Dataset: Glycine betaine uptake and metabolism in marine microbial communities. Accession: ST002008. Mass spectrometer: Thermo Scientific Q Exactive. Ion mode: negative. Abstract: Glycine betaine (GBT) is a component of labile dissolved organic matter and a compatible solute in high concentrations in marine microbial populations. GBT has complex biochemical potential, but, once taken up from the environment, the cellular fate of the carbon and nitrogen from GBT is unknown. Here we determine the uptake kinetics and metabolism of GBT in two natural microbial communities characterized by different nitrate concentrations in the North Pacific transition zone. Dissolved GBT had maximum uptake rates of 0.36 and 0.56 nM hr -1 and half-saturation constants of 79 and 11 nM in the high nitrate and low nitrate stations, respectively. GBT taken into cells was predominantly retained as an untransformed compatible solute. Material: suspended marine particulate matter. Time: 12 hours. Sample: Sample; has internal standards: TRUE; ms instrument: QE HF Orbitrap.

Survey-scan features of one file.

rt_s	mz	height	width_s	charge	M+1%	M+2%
1156	129.091	1.8e5	22	-	-	-
1156	176.046	1.3e5	8	-	-	-
1156	142.040	1.2e5	17	-	-	-
1156	253.903	1.1e5	10	-	-	-
1157	272.924	1.9e5	143	-	-	-
1158	61.027	2.6e5	25	-	-	-
1158	188.057	2.0e5	15	-	-	-
1158	133.059	1.9e5	16	-	-	-
1158	179.056	1.7e5	14	-	-	-
1158	184.062	1.6e5	13	-	-	-
1158	138.019	1.5e5	28	-	-	-
1158	200.057	1.3e5	8	-	-	-
1158	133.984	1.2e5	32	-	-	-
1159	165.018	1.4e5	34	-	-	-
1159	239.105	8.1e4	6	-	-	-
1160	227.800	2.1e5	37	-	-	-
1160	141.000	1.1e5	10	-	-	-
1160	146.054	1.0e5	13	-	-	-
1160	134.981	9.0e4	8	-	-	-
1161	100.003	1.5e5	52	-	-	-
1161	322.919	9.4e4	8	-	-	-
1162	61.017	8.9e5	7	-	-	-
1162	129.029	1.2e5	10	-	-	-
1162	116.933	1.1e5	7	-	-	-
1163	108.019	8.8e5	4	-	-	-
1163	82.040	8.7e5	6	-	-	-
1163	81.045	8.1e5	15	-	-	-
1163	107.024	7.6e5	21	-	-	-
1163	95.024	7.3e5	8	-	-	-
1163	110.035	6.8e5	6	-	-	-
1163	133.051	6.7e5	19	-	-	-
1163	98.024	6.2e5	24	-	-	-
1163	124.050	6.1e5	5	-	-	-
1163	186.078	5.9e5	21	-	-	-
1163	107.043	5.8e5	24	-	-	-
1163	99.019	5.3e5	24	-	-	-
1163	97.039	5.3e5	6	-	-	-
1163	149.046	5.2e5	4	-	-	-
1163	189.077	4.6e5	28	-	-	-
1163	138.066	4.3e5	13	-	-	-
1163	172.062	4.1e5	5	-	-	-
1163	76.003	3.8e5	8	-	-	-
1163	202.073	3.3e5	15	-	-	-
1163	134.071	3.0e5	6	-	-	-
1163	120.019	2.9e5	10	-	-	-
1163	104.024	2.7e5	11	-	-	-
1163	94.029	2.6e5	8	-	-	-
1163	113.034	2.3e5	11	-	-	-
1163	117.019	2.2e5	22	-	-	-
1163	135.055	2.2e5	24	-	-	-
1163	108.038	2.1e5	11	-	-	-
1163	73.016	2.0e5	8	-	-	-
1163	158.046	1.9e5	26	-	-	-
1163	123.019	1.9e5	48	-	-	-
1163	164.082	1.9e5	10	-	-	-
1163	225.089	1.8e5	24	-	-	-
1163	205.072	1.6e5	9	-	-	-
1163	98.035	1.6e5	26	-	-	-
1163	286.888	1.3e5	17	-	-	-
1164	171.138	1.6e5	102	-	-	-
1164	123.901	1.6e5	22	-	-	-
1165	107.037	1.5e5	8	-	-	-
1166	61.017	5.8e5	6	-	-	-
1166	238.948	2.3e5	46	-	-	-
1166	265.910	1.8e5	31	-	-	-
1166	213.073	1.6e5	9	-	-	-
1166	348.870	9.6e4	8	-	-	-
1166	215.093	8.9e4	8	-	-	-
1167	112.998	1.8e5	5	-	-	-
1167	190.974	1.6e5	50	-	-	-
1168	60.869	6.3e5	12	-	-	-
1168	185.082	1.9e5	18	-	-	-
1168	157.011	1.3e5	8	-	-	-
1168	229.084	1.2e5	18	-	-	-
1168	135.944	1.2e5	27	-	-	-
1171	214.080	1.7e5	25	-	-	-
1171	162.077	1.2e5	10	-	-	-
1171	160.062	8.2e4	9	-	-	-
1172	127.050	1.9e5	30	-	-	-
1172	165.077	1.9e5	31	-	-	-
1172	137.046	1.5e5	17	-	-	-
1172	151.062	1.4e5	12	-	-	-
1173	108.019	4.8e5	8	-	-	-
1173	96.008	2.5e5	14	-	-	-
1173	112.039	1.6e5	24	-	-	-
1173	79.029	1.5e5	9	-	-	-
1173	105.935	1.2e5	8	-	-	-
1174	227.798	2.0e5	34	-	-	-
1174	101.034	1.9e5	34	-	-	-
1174	162.959	1.2e5	8	-	-	-
1174	88.039	9.5e4	15	-	-	-
1176	61.008	1.8e5	29	-	-	-
1176	96.968	1.7e5	15	-	-	-
1176	213.089	1.1e5	11	-	-	-
1176	166.053	1.0e5	13	-	-	-
1177	213.073	1.5e5	8	-	-	-
1177	61.009	1.4e5	18	-	-	-
1177	150.030	2.1e5	27	-	-	-
1177	200.094	1.7e5	18	-	-	-
1177	147.030	1.2e5	5	-	-	-
1177	338.896	1.1e5	15	-	-	-
1177	253.902	1.1e5	12	-	-	-
1178	131.035	8.3e5	12	-	-	-
1178	157.051	6.9e5	10	-	-	-
1178	175.062	6.2e5	8	-	-	-
1178	90.008	6.2e5	5	-	-	-
1178	118.040	6.1e5	12	-	-	-
1178	116.024	3.0e5	7	-	-	-
1178	146.035	2.9e5	7	-	-	-
1178	205.072	1.9e5	16	-	-	-
1178	156.056	1.5e5	11	-	-	-
1178	204.089	1.4e5	15	-	-	-
1178	196.062	1.2e5	13	-	-	-
1178	203.093	1.1e5	17	-	-	-
1179	65.997	5.1e5	16	-	-	-
1179	76.003	4.4e5	4	-	-	-
1179	69.008	4.3e5	10	-	-	-
1179	76.987	4.1e5	5	-	-	-
1179	161.046	4.0e5	15	-	-	-
1179	67.029	3.3e5	19	-	-	-
1179	139.050	2.4e5	35	-	-	-
1179	164.046	2.3e5	16	-	-	-
1179	184.062	2.1e5	24	-	-	-
1179	110.024	1.9e5	13	-	-	-
1179	135.030	1.6e5	25	-	-	-
1179	179.057	1.6e5	13	-	-	-
1179	138.019	1.5e5	8	-	-	-
1179	128.034	1.2e5	8	-	-	-
1179	165.018	1.1e5	14	-	-	-
1180	129.029	1.1e5	10	-	-	-
1182	172.976	2.1e5	58	-	-	-
1182	123.901	1.3e5	27	-	-	-
1184	214.933	1.5e5	19	-	-	-
1185	61.998	2.4e5	16	-	-	-
1185	339.904	1.9e5	69	-	-	-
1185	253.903	1.6e5	10	-	-	-
1185	154.061	1.3e5	12	-	-	-
1186	60.869	4.6e5	6	-	-	-
1186	133.059	1.5e5	9	-	-	-
1186	135.019	1.0e5	10	-	-	-
1188	80.916	1.0e5	12	-	-	-
1189	149.046	4.2e5	8	-	-	-
1189	214.080	1.8e5	41	-	-	-
1189	191.093	1.7e5	10	-	-	-
1189	164.082	1.2e5	8	-	-	-
1189	105.935	1.1e5	13	-	-	-
1190	286.888	1.7e5	12	-	-	-
1190	134.981	1.2e5	9	-	-	-
1191	246.930	1.6e5	4	-	-	-
1192	265.910	1.8e5	19	-	-	-
1192	61.005	1.5e5	8	-	-	-
1193	93.008	3.0e5	4	-	-	-
1193	119.060	1.6e5	13	-	-	-
1193	138.019	1.6e5	8	-	-	-
1193	112.998	1.6e5	24	-	-	-
1194	173.082	2.8e5	5	-	-	-
1194	174.066	2.0e5	30	-	-	-
1194	150.030	1.8e5	7	-	-	-
1195	141.000	1.2e5	8	-	-	-
1196	61.010	1.6e5	9	-	-	-
1197	61.027	2.6e5	13	-	-	-
1198	76.987	6.6e5	9	-	-	-
1199	227.800	1.9e5	7	-	-	-
1200	61.036	3.5e5	27	-	-	-
1200	210.078	2.0e5	6	-	-	-
1200	205.073	1.5e5	9	-	-	-
1200	203.057	1.2e5	6	-	-	-
1200	196.062	1.1e5	9	-	-	-
1201	95.024	9.9e5	5	-	-	-
1201	66.008	9.8e5	4	-	-	-
1201	134.035	9.4e5	6	-	-	-
1201	120.056	8.8e5	5	-	-	-
1201	150.066	8.0e5	5	-	-	-
1201	121.051	7.9e5	9	-	-	-
1201	159.067	7.7e5	5	-	-	-
1201	105.045	7.4e5	6	-	-	-
1201	60.869	7.3e5	18	-	-	-
1201	65.997	7.3e5	4	-	-	-
1201	81.045	7.1e5	9	-	-	-
1201	175.062	6.5e5	5	-	-	-
1201	133.051	6.2e5	8	-	-	-
1201	110.035	6.1e5	4	-	-	-
1201	118.040	6.0e5	7	-	-	-
1201	97.039	5.8e5	6	-	-	-
1201	171.067	5.6e5	7	-	-	-
1201	162.066	5.5e5	5	-	-	-
1201	147.067	5.4e5	6	-	-	-
1201	125.034	5.2e5	5	-	-	-
1201	99.019	5.2e5	7	-	-	-
1201	149.046	5.1e5	5	-	-	-
1201	90.008	5.0e5	7	-	-	-
1201	189.077	4.5e5	8	-	-	-
1201	161.046	4.3e5	5	-	-	-
1201	67.029	3.9e5	5	-	-	-
1201	202.073	3.6e5	5	-	-	-
1201	119.024	3.3e5	7	-	-	-
1201	144.056	3.0e5	8	-	-	-
1201	108.055	2.9e5	6	-	-	-
1201	201.078	2.9e5	7	-	-	-
1201	75.993	2.8e5	154	-	-	-
